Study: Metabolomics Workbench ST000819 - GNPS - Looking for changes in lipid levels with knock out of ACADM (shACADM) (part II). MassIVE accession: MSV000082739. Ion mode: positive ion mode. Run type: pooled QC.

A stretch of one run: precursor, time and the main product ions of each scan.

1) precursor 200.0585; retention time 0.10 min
54.987 7
98.973 100
139.997 23
158.991 12
159.027 12
200.055 4

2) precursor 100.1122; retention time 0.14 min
53.042 4
55.056 85
58.067 4
59.064 5
67.054 3
83.084 77
100.109 100

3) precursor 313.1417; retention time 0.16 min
59.063 7
91.055 65
149.023 100
205.086 34
239.068 7
271.940 5
278.219 7
295.230 6
296.192 4
296.231 13
313.143 60

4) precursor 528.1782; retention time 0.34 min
112.892 6
128.049 6
160.036 26
174.052 17
177.095 3
217.055 4
249.978 4
261.078 22
263.112 7
278.105 9
309.116 48
320.703 5
335.096 5
353.104 100
367.081 8
369.079 7
392.114 6
422.083 4
510.149 10

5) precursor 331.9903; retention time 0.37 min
234.013 34
249.987 100
331.991 29

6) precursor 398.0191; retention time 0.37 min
218.038 10
234.014 100
249.985 22
300.002 19
300.044 8
316.016 36
323.919 9
398.016 60

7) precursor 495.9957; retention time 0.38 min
112.896 6
136.942 7
218.040 6
234.013 76
249.988 100
300.008 10
300.043 6
315.951 4
316.015 34
323.922 6
331.938 5
331.991 65
337.866 3
397.851 8
398.017 35
398.157 6
413.996 30
495.993 92

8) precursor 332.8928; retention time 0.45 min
136.940 100
176.875 4
234.916 92
235.018 3
250.990 3
332.893 34

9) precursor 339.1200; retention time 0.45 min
59.062 1
102.125 1
105.071 1
112.895 2
114.902 1
136.942 3
136.977 2
137.038 1
166.032 2
207.012 1
209.056 4
233.151 4
238.913 1
241.089 3
265.084 1
269.118 2
278.951 8
279.036 3
294.902 2
307.130 1
322.146 2
339.120 100

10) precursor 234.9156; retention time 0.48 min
136.941 100
179.107 3
234.919 25

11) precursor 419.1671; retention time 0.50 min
119.050 53
132.136 17
136.974 10
138.939 10
149.022 12
176.876 7
236.925 10
265.111 22
283.117 21
321.075 11
321.104 12
321.124 11
321.146 10
337.104 7
337.131 15
359.316 9
383.150 22
384.242 12
401.142 19
401.163 25
402.211 11
419.169 100

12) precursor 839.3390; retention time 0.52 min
425.136 58
453.166 100
839.336 11

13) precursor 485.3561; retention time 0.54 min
99.093 5
101.062 3
102.060 3
102.093 3
124.993 1
184.171 5
245.056 1
283.168 3
284.182 3
302.203 2
365.086 1
385.259 2
403.135 3
409.170 2
425.131 11
427.142 3
439.142 1
453.369 1
468.297 1
468.323 6
468.368 2
485.356 100

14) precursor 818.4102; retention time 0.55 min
119.086 11
281.138 7
387.180 30
404.206 17
415.211 100
432.238 49
818.408 24

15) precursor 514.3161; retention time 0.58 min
83.088 1
99.093 1
100.114 16
119.086 8
135.079 1
281.139 1
351.157 1
415.212 14
454.164 2
512.669 1
514.316 100

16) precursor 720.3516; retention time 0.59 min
119.088 14
305.914 4
306.142 6
306.259 6
415.211 46
416.218 17
425.138 5
432.235 16
433.237 13
437.183 4
438.188 11
438.207 6
453.167 100
454.170 82
455.151 6
455.172 12
456.168 16
591.349 6
625.373 5
625.410 5
643.397 10
685.375 4

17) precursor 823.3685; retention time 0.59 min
409.161 26
437.193 100
453.170 6
823.359 38

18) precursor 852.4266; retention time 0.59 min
437.193 100
438.197 97

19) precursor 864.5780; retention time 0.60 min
119.088 13
281.137 7
297.135 11
298.143 7
373.184 7
415.209 100
416.213 88
417.217 53
431.212 11
432.233 67
433.200 11
433.234 53
434.247 24
438.205 7
448.236 15
449.226 17
450.169 62
450.248 44
453.164 78
454.164 14
478.165 17
864.570 7

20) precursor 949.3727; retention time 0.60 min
453.167 100
475.147 3
535.170 28
867.372 6
889.349 9
949.369 32

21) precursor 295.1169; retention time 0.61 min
91.057 3
97.030 6
105.073 12
119.083 4
133.065 100
135.083 3
149.029 9
151.077 8
151.099 5
161.097 4
162.103 5
179.145 3
247.101 7
249.221 4
259.204 5
277.108 6
277.213 31
278.216 3
295.117 71

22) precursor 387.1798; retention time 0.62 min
105.072 61
119.050 2
121.066 11
147.065 2
175.017 14
231.077 2
267.121 5
275.070 3
281.104 3
331.130 43
387.185 100

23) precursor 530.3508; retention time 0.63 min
116.070 8
116.144 100
119.087 5
415.200 4
415.250 3
417.218 7
454.174 11
513.346 4
530.350 42

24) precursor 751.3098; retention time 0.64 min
337.105 10
437.193 100
453.169 11
751.308 17

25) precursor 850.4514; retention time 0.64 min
119.087 20
120.091 11
135.081 5
281.142 6
282.145 6
283.144 6
415.211 35
416.215 82
417.218 100
418.220 82
419.223 34
432.235 20
433.239 38
434.243 56
435.247 39
436.247 20
437.192 6
453.168 6
454.170 3
850.451 97

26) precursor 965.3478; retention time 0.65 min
453.167 100
491.122 4
551.143 19
867.365 11
905.327 8
965.345 23

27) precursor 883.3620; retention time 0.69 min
437.192 22
453.166 69
454.170 9
455.167 14
467.182 7
468.184 12
469.178 100

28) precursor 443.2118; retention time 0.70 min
59.063 10
119.086 100
147.113 6
341.172 7
426.328 4

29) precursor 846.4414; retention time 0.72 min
119.086 11
135.081 5
281.138 12
295.118 4
397.202 4
415.209 100
432.236 43
846.438 14

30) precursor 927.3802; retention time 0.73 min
437.193 3
453.162 31
455.167 5
511.120 4
513.125 27
513.177 100
867.355 39
927.376 86

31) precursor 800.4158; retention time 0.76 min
119.086 10
281.139 6
313.121 7
369.182 35
386.209 22
415.211 100
432.238 37
800.412 27

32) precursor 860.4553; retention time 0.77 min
119.085 6
133.102 4
281.137 3
415.211 31
429.227 100
432.238 15
445.242 3
446.252 55
474.267 5
860.452 34

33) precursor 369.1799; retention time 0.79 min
83.052 11
175.015 7
227.046 4
257.061 11
313.120 100
352.284 4
369.182 79

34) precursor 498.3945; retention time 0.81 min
89.058 3
100.115 6
100.127 2
102.129 35
119.088 3
133.086 7
156.023 2
177.112 3
185.155 2
195.122 4
229.054 6
230.063 3
230.252 7
239.151 10
283.173 53
372.964 4
438.199 48
463.361 41
481.170 11
481.224 6
481.376 45
498.400 100

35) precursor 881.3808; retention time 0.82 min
453.166 28
467.182 100
881.384 26

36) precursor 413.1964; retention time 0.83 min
69.038 2
111.045 5
119.087 5
129.053 4
133.065 73
135.082 6
227.105 3
263.126 28
279.121 69
395.184 16
413.194 100

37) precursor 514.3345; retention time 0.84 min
83.088 8
100.113 100
118.124 3
119.086 43
133.088 6
135.082 10
177.115 3
281.138 9
371.230 15
415.212 95
454.165 17
456.289 7
497.367 15

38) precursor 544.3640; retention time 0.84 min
88.074 1
88.114 19
102.130 1
119.087 2
129.101 1
130.160 1
146.154 1
263.127 1
305.182 1
415.199 2
438.195 1
457.285 2
471.134 1
488.090 1
488.113 1
489.130 2
491.148 1
527.182 3
527.262 1
527.329 1
527.392 1
544.362 100

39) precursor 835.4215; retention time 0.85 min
421.217 100
437.193 71
453.167 9

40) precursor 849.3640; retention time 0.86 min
415.212 6
416.213 12
417.218 10
418.221 6
433.243 5
434.244 5
435.158 100
437.191 22
453.166 35
849.364 28

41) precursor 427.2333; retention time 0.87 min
59.064 19
88.113 2
89.072 1
90.063 1
119.087 7
133.085 1
178.119 2
283.166 2
283.182 1
284.177 3
409.291 1
410.318 8
427.235 100

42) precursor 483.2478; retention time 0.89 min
59.065 1
69.048 27
97.077 1
119.085 22
135.080 4
183.176 2
189.022 7
281.137 4
289.165 1
362.905 2
415.215 35
423.138 2
423.161 4
423.251 4
438.372 3
466.253 9
466.363 6
483.250 100

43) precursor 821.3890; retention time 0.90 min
407.184 61
423.158 4
435.159 3
437.193 100
453.169 35
479.238 5
821.386 41

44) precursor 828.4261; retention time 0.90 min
119.086 17
247.134 3
263.129 16
281.140 3
372.311 23
397.199 79
414.226 100
415.211 81
432.238 68
444.245 5
460.266 6
828.426 61

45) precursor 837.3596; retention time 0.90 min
422.335 3
423.155 43
423.331 3
437.192 4
439.197 3
453.167 100
495.214 12
837.365 26

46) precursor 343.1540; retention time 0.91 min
105.034 22
163.076 100
287.072 4

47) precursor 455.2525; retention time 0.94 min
59.064 26
455.252 100

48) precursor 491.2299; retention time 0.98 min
59.064 12
283.094 1
337.276 1
409.177 3
414.200 2
431.136 1
432.215 4
433.159 1
456.232 1
474.341 1
491.232 100

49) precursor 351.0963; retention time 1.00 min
119.083 3
123.112 1
133.065 6
137.111 1
159.117 3
183.119 2
193.062 4
196.144 1
201.128 2
208.103 1
231.053 1
259.076 2
264.176 1
277.087 11
291.009 1
309.142 1
319.218 3
319.232 5
333.201 1
334.183 2
334.297 2
351.099 100

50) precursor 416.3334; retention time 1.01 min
85.029 4
119.085 82
120.088 40
133.066 5
135.080 8
136.083 4
227.046 4
264.128 4
265.137 5
279.129 4
281.140 4
282.143 4
287.066 8
343.131 56
399.194 100
416.339 60

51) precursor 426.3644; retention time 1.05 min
59.062 19
88.114 100
89.062 6
100.117 8
119.088 11
133.068 16
135.079 5
159.118 5
160.120 22
187.111 21
188.117 24
275.116 6
276.172 13
285.242 48
292.165 10
313.138 15
366.151 16
408.244 9
408.268 9
409.276 20
409.316 13
409.397 10

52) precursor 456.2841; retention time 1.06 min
59.064 4
60.062 1
88.074 1
88.113 13
98.098 3
118.123 1
119.085 2
156.138 15
261.115 1
263.128 2
337.205 1
396.255 1
397.199 1
398.235 1
398.255 1
421.298 1
439.223 1
439.244 1
456.285 100

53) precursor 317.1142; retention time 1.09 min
57.071 2
68.062 1
69.073 1
83.084 1
86.101 1
95.085 2
97.102 2
122.105 1
150.141 1
162.135 1
164.150 1
176.148 1
246.230 5
254.257 1
256.962 3
264.237 4
264.249 1
281.223 1
282.249 28
299.266 1
300.260 18
317.114 100

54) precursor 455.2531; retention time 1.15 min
59.064 48
119.086 6
133.066 2
395.153 2
397.209 2
414.270 2
438.352 2
453.724 2
455.252 100

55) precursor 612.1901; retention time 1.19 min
223.051 5
271.204 5
279.115 11
335.176 10
539.099 20
595.158 100
612.188 68

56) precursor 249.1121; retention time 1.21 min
77.042 5
105.072 14
118.123 4
132.137 9
133.065 100
143.083 4
151.075 6
231.103 6
249.113 44

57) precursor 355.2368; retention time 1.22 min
59.064 70
99.076 3
101.105 3
119.083 11
127.107 5
133.066 4
161.125 3
190.908 5
243.053 8
295.031 10
295.206 10
299.141 13
303.308 20
321.314 4
337.214 3
337.273 3
338.183 9
338.282 6
338.341 83
355.241 100

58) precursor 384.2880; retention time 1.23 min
59.064 27
88.079 6
88.113 100
133.065 9
134.069 5
231.110 4
233.118 5
250.122 8
255.117 4
331.294 3
349.299 8
366.299 6
366.339 8
367.197 4
367.270 10
367.323 6
384.289 52

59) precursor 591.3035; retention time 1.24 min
59.064 7
89.061 1
177.113 1
177.137 1
204.041 1
281.134 2
291.235 2
292.233 2
361.277 1
368.055 2
368.070 1
393.082 3
403.228 1
416.198 2
449.143 5
449.163 3
500.284 1
532.261 1
555.225 1
574.229 17
574.408 9
591.306 100

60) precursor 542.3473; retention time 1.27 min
88.112 10
89.062 6
100.110 4
133.086 14
177.112 7
221.141 3
249.114 7
265.160 2
327.199 3
371.229 57
483.243 4
484.324 2
525.184 12
525.403 20
540.690 3
542.341 100
